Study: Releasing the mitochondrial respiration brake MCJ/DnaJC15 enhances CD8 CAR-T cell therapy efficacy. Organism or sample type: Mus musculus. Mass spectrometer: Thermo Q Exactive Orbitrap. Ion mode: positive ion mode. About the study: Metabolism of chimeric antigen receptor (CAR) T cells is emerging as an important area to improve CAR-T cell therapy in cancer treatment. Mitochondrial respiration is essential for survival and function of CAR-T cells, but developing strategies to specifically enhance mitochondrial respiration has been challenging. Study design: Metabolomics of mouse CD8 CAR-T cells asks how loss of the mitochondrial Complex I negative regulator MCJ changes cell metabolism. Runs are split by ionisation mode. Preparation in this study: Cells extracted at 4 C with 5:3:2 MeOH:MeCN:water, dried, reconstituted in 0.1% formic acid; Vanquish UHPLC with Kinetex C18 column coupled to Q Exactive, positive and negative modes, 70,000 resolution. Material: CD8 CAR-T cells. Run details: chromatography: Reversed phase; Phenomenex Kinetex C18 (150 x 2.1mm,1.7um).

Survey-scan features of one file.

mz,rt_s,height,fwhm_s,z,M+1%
217.998,249,2.4e5,13,-,-
187.960,249,1.8e5,15,-,-
275.938,249,4.1e4,3,-,-
258.887,250,2.0e5,18,-,-
260.924,250,7.7e4,12,-,-
74.060,250,4.3e4,6,-,-
68.993,250,3.5e5,1,-,-
170.469,250,1.1e5,10,-,-
190.003,250,1.1e5,14,-,-
188.960,250,4.9e4,13,-,-
339.270,250,4.7e4,4,-,-
115.964,250,3.8e5,2,-,-
149.956,250,2.9e5,13,-,-
355.612,250,2.0e5,2,-,-
128.971,250,1.2e5,16,-,-
350.932,250,8.7e4,2,-,-
346.933,250,6.3e4,5,-,-
69.994,250,4.7e4,4,-,-
167.977,250,4.6e4,4,-,-
184.986,251,4.9e5,10,-,-
96.961,251,1.8e5,19,-,-
200.988,251,1.1e5,15,-,-
277.965,251,7.9e4,13,-,-
286.882,251,4.3e4,8,-,-
362.226,251,4.0e4,5,-,-
169.998,251,1.8e5,19,-,-
111.985,251,8.9e4,13,-,-
246.936,251,7.5e4,25,-,-
159.959,251,7.3e4,10,-,-
357.448,251,6.9e4,5,-,-
344.272,251,4.5e4,1,-,-
274.930,251,4.1e4,14,-,-
99.014,251,5.7e5,2,-,-
190.993,251,1.2e5,21,-,-
172.993,251,9.0e4,14,-,-
112.976,251,5.0e4,15,-,-
68.993,251,4.0e5,2,-,-
117.935,251,1.8e5,15,-,-
293.855,251,6.2e4,12,-,-
214.004,251,5.5e4,19,-,-
160.966,252,9.7e4,11,-,-
301.474,252,1.1e5,11,-,-
226.954,252,5.5e4,12,-,-
236.939,252,4.0e5,25,-,-
115.964,252,3.5e5,3,-,-
111.039,252,3.2e5,12,-,-
112.520,252,1.5e5,4,-,-
299.913,252,1.1e5,20,-,-
111.541,252,4.1e4,3,-,-
156.966,252,9.3e5,22,-,-
82.537,252,9.1e5,3,-,-
114.972,252,5.5e5,11,-,-
217.003,252,1.5e5,18,-,-
158.957,252,9.9e4,5,-,-
109.023,253,7.7e5,3,-,-
303.884,253,2.7e5,16,-,-
174.977,253,1.0e5,16,-,-
494.812,253,5.1e4,12,-,-
87.081,253,3.8e4,3,-,-
148.977,253,8.1e5,21,-,-
275.889,253,1.3e5,16,-,-
234.957,253,4.5e4,32,-,-
78.999,253,3.8e4,8,-,-
90.507,253,7.1e5,2,-,-
131.974,253,4.1e5,3,-,-
89.011,253,5.4e4,15,-,-
449.814,253,4.5e4,8,-,-
146.961,253,4.5e4,8,-,-
189.008,254,6.6e4,16,-,-
352.937,254,5.4e4,6,-,-
125.986,254,7.2e5,6,-,-
68.993,254,4.2e5,3,-,-
172.990,254,4.3e4,11,-,-
159.962,254,3.3e5,23,-,-
82.022,254,1.8e5,27,-,-
145.930,254,6.9e4,23,-,-
111.023,254,6.2e4,7,-,-
190.988,254,3.9e4,8,-,-
186.962,254,3.9e4,11,-,-
82.537,254,9.1e5,2,-,-
158.966,254,1.2e5,6,-,-
294.863,254,8.4e4,29,-,-
74.060,254,4.7e4,15,-,-
158.007,254,4.2e4,2,-,-
194.983,254,3.9e4,9,-,-
175.977,255,1.0e5,14,-,-
109.101,255,4.0e4,2,-,-
112.520,255,1.0e5,3,-,-
94.547,255,7.9e4,3,-,-
130.086,255,5.0e4,14,-,-
248.931,255,8.7e4,28,-,-
323.926,255,4.1e4,3,-,-
112.021,255,4.2e4,4,-,-
154.486,255,3.9e4,10,-,-
82.537,256,9.6e5,9,-,-
99.014,256,6.9e5,3,-,-
208.944,256,7.8e4,21,-,-
249.970,256,6.6e4,15,-,-
90.028,256,5.5e4,11,-,-
109.023,256,7.4e5,18,-,-
